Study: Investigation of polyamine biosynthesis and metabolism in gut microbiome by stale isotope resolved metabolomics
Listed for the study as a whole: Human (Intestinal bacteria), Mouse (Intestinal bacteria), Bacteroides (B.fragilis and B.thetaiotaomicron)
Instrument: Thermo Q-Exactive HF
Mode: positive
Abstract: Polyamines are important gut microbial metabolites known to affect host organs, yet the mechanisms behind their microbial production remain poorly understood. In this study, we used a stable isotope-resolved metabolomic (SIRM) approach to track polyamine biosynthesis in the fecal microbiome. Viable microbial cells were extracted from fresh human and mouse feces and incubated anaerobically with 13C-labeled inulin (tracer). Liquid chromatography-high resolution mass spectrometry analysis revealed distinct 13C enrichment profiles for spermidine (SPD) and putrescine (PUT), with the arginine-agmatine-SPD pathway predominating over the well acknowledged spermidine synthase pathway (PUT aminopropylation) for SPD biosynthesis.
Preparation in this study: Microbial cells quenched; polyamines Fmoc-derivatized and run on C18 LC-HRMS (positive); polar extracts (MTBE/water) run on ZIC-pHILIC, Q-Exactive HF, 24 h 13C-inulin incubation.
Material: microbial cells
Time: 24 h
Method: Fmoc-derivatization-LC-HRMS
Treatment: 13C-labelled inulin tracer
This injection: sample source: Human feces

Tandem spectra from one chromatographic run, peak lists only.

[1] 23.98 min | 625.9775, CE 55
383.4441:85 391.0034:100 394.1848:87 449.1547:85 600.6777:82

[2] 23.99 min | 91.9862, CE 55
56.7034:95 58.9357:100

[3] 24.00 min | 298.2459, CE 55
55.9915:99 59.9408:89 63.9751:82 76.9180:100

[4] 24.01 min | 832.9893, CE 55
63.0311:82 144.8852:100 200.9150:90 225.7496:83 299.0174:100

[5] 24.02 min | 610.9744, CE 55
54.0512:73 60.0931:80 61.2130:84 71.4362:88 93.2596:93 101.3489:91 155.1789:93 175.7521:100 240.0001:95

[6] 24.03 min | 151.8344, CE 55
56.9292:84 60.6031:93 61.4011:81 62.1857:76 65.6294:72 77.8523:76 119.2644:100 120.8593:89

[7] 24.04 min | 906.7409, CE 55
151.9915:77 474.8041:100 521.3147:80 643.3051:90

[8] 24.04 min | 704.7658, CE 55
78.9227:71 90.0014:77 171.0372:78 245.7395:77 306.9093:81 358.4219:93 407.3042:86 503.6520:100

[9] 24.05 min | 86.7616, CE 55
50.9291:76 54.2086:81 55.2688:92 55.3983:100 59.4557:98 59.8385:92 60.4802:90 60.5758:89

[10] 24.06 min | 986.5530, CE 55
74.0821:87 88.5188:97 97.7992:88 104.2029:95 142.2072:100 180.3459:83 628.4412:94 958.3157:98

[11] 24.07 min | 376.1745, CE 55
54.9078:91 57.0541:85 67.9900:92 153.4048:80 231.6286:100 233.6060:86

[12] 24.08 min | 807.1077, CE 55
57.0696:69 103.0777:100 187.8481:98 302.8423:86 303.7471:85 642.3258:92

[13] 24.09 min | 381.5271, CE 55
68.4339:76 88.2888:89 88.6137:100 247.6969:95

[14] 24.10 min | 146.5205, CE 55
51.2059:97 53.2976:100 65.9137:94 66.0927:97

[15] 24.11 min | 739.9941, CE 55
57.0426:65 61.9254:91 96.9482:94 106.0987:98 183.1213:100 185.1901:94

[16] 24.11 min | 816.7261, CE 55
90.9820:81 143.0011:88 276.1781:79 355.2910:100 441.2917:84 631.0977:89

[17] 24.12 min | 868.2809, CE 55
60.7942:73 77.5139:93 96.6931:77 123.7750:97 125.5878:83 146.9317:89 173.2908:90 227.5707:94 302.2765:89 317.1411:100 411.5564:97

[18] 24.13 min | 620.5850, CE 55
109.0562:78 109.1240:82 112.0740:85 238.7446:89 374.8780:95 416.9814:90 454.8260:91 610.4450:100

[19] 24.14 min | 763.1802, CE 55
59.9874:71 77.9084:73 249.0276:85 306.7399:96 355.0321:99 436.8645:86 745.5153:100

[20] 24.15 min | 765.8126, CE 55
55.4422:65 57.8413:65 71.6642:71 79.3539:72 91.3204:89 93.2930:88 96.0885:92 104.5730:81 136.5639:75 142.4762:88 164.6311:79 370.7088:100

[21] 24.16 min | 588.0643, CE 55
73.6532:96 107.7405:100 110.7236:92 138.5256:90 191.6476:89 191.6660:88 192.7446:89 230.1166:96 479.1080:93

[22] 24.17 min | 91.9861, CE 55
59.0586:59 82.4519:100

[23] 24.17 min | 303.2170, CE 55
54.7570:71 56.2997:60 71.3773:70 88.2768:69 132.7003:100 210.1495:92 226.3038:89 278.8616:87

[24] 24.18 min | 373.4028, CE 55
81.4190:85 126.6582:84 142.3179:95 322.5558:100

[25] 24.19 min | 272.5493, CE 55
65.0577:77 121.9340:78 162.2015:100 240.8303:90

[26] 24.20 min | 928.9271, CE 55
67.2547:73 84.7623:80 86.7163:77 95.5326:100 99.7537:75 104.8776:74 173.8624:82 223.6127:78

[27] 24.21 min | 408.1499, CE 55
51.7197:73 58.2270:83 64.3202:87 65.6450:84 74.4540:88 86.7284:97 93.4383:79 93.6391:75 101.7679:86 105.3374:85 106.1726:90 106.4688:100 138.8509:85 150.1716:92 155.3333:86

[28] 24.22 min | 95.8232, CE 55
50.3355:81 83.5465:100 91.3062:82

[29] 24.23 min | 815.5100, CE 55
141.8531:81 169.8773:87 264.9974:77 274.2788:83 364.0272:90 368.1620:100 518.8413:89

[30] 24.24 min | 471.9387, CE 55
54.0217:72 75.0603:79 90.0393:71 149.9873:84 286.9210:73 385.3289:100 444.8256:87

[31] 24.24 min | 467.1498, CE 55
76.9643:83 80.5802:72 85.7018:73 88.6884:84 102.3165:77 118.3375:83 327.2202:85 331.2438:100

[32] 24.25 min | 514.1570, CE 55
57.7816:81 79.8147:84 103.1591:91 111.9467:100 138.7978:89 192.3824:88 220.6566:89 221.6872:90 238.5464:100 305.2354:100 345.6780:96

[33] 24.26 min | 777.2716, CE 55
63.9008:80 65.7123:76 67.8695:74 70.9406:85 116.5186:100 145.6710:99 350.7434:96

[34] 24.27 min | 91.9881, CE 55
60.9572:84 65.6359:89 70.4754:84 76.0497:89 83.4936:100

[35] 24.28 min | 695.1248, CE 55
115.1249:81 194.0797:96 210.7825:82 215.2501:95 260.2043:88 443.5334:100

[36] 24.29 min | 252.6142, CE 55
52.9630:78 54.0439:81 58.0625:91 195.2133:100 197.9753:95

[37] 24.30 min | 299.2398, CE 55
60.5083:86 85.5673:89 96.6245:100 100.3670:95 132.2027:92 163.5252:95 226.3460:91 242.7709:100 265.8921:94

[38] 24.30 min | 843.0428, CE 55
73.9672:81 114.9390:75 339.2004:87 831.8657:100

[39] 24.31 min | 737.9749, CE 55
182.9325:89 409.2795:100

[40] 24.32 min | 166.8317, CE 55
50.1176:89 60.0933:87 62.2931:91 63.2465:73 70.9634:77 71.2356:83 158.0003:100

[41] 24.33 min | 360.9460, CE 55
88.0520:100 99.9438:88 112.1146:88 112.9843:84 183.0126:86

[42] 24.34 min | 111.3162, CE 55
51.2089:94 54.3786:85 56.1869:95 64.2532:94 64.5909:100 77.5192:97

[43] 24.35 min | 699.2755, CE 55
54.4167:70 58.0233:78 76.4911:80 349.3051:100 451.5032:95

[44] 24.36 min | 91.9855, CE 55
51.8237:79 61.0780:74 72.1857:82 78.4614:100

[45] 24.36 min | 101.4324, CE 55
52.8837:95 61.5795:92 65.5522:98 71.0986:96 71.6416:93 77.4757:100

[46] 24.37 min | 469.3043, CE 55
51.0019:66 53.3170:83 56.5802:72 59.1902:86 72.5118:74 76.5664:88 92.8600:80 101.9621:100 147.4092:90 188.2873:91 207.2781:85

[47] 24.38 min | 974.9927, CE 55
73.9359:94 221.7465:84 286.0522:100 524.6292:100 527.4663:100 561.8522:98 780.7775:98

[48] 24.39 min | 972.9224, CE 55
87.9940:87 92.9288:73 511.3978:98 591.1308:87 750.1766:100 751.3348:100

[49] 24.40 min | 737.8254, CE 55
355.4195:84 454.2674:93 455.7768:89 678.3994:86 717.0005:100

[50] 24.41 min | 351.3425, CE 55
53.5349:71 72.2150:78 80.2492:67 86.6665:79 98.4086:71 128.6696:100 217.7616:84 278.7129:84 309.9303:79

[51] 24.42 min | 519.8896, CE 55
56.0698:78 96.9550:100 98.0724:83 102.1041:81 209.7841:87 376.1660:84

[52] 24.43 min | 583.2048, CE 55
54.1073:66 57.0434:73 62.5765:66 69.1979:65 105.1544:64 112.1619:78 156.4278:85 394.6629:100

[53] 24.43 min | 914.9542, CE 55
193.0853:81 313.3453:81 427.7350:78 578.6111:92 671.5558:99 811.8039:100

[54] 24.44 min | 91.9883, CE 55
50.4515:91 51.3705:91 64.9826:100 70.7383:91 82.0753:92

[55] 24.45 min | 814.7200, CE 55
91.9869:80 115.8359:68 434.6989:100 529.7465:95

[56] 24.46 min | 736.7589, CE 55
57.7807:79 83.8985:76 105.7664:92 110.8227:82 259.9283:82 731.8058:100

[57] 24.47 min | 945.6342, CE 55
71.9736:68 90.0292:85 460.5613:99 485.5174:76 629.7632:89 884.9990:100

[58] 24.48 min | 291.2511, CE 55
54.1953:74 88.5026:80 100.1288:79 229.0586:100

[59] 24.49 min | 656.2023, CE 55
66.8967:73 101.0990:100 167.0254:83 313.0088:97 369.0450:86 426.6975:97

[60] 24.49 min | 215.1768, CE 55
56.5797:77 56.9365:100 57.6561:85 64.1252:77 70.6261:79 88.8126:92 91.9884:93 205.0009:86

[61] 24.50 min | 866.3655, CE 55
78.0612:71 88.0228:85 110.0531:88 190.0350:86 203.8999:89 340.9069:79 340.9554:92 646.8859:100

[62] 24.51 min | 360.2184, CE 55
82.8727:100 159.0383:94 166.8575:79 188.0340:100

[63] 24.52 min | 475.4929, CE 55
55.9927:94 59.1843:80 59.2384:79 174.1306:100 224.5549:96 292.4715:96

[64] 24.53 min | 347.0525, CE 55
53.7722:75 60.2890:84 65.5741:80 79.0173:94 96.5147:95 101.6667:100 137.5290:84 161.9163:95 193.5165:95 198.2987:91 242.1140:94

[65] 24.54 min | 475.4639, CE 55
57.8644:86 62.1127:78 142.4981:81 150.9163:89 231.3759:100 462.5097:96

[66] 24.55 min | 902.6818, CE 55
78.8852:76 80.9445:74 96.1345:77 308.0673:77 455.3334:78 612.4150:100 837.1475:99

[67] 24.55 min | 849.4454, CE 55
139.1057:84 258.2448:89 344.9000:83 635.3489:100

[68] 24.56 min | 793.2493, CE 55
332.6715:95 388.2202:85 422.8837:91 469.1790:87 718.2249:100 750.1453:92

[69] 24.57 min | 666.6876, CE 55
67.9581:89 152.0937:74 321.3298:100 389.2302:85 599.3522:90 635.6760:92

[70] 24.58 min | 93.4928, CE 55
52.0983:78 54.0000:74 57.7908:82 59.3189:100 76.9398:92

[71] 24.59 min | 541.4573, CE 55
50.7579:73 130.6564:92 302.8763:95 379.3710:100 417.4598:95

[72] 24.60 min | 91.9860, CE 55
58.7592:86 60.2517:100 81.2819:96 86.9750:82

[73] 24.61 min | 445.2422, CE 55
58.5420:87 71.2862:90 76.0399:72 89.6639:78 109.3234:86 124.2491:84 127.8267:78 161.8343:100 196.5824:91 202.4250:80

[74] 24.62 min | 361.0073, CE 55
53.1214:74 63.3783:100 64.8582:82 77.7975:84 143.0626:96 228.9849:100
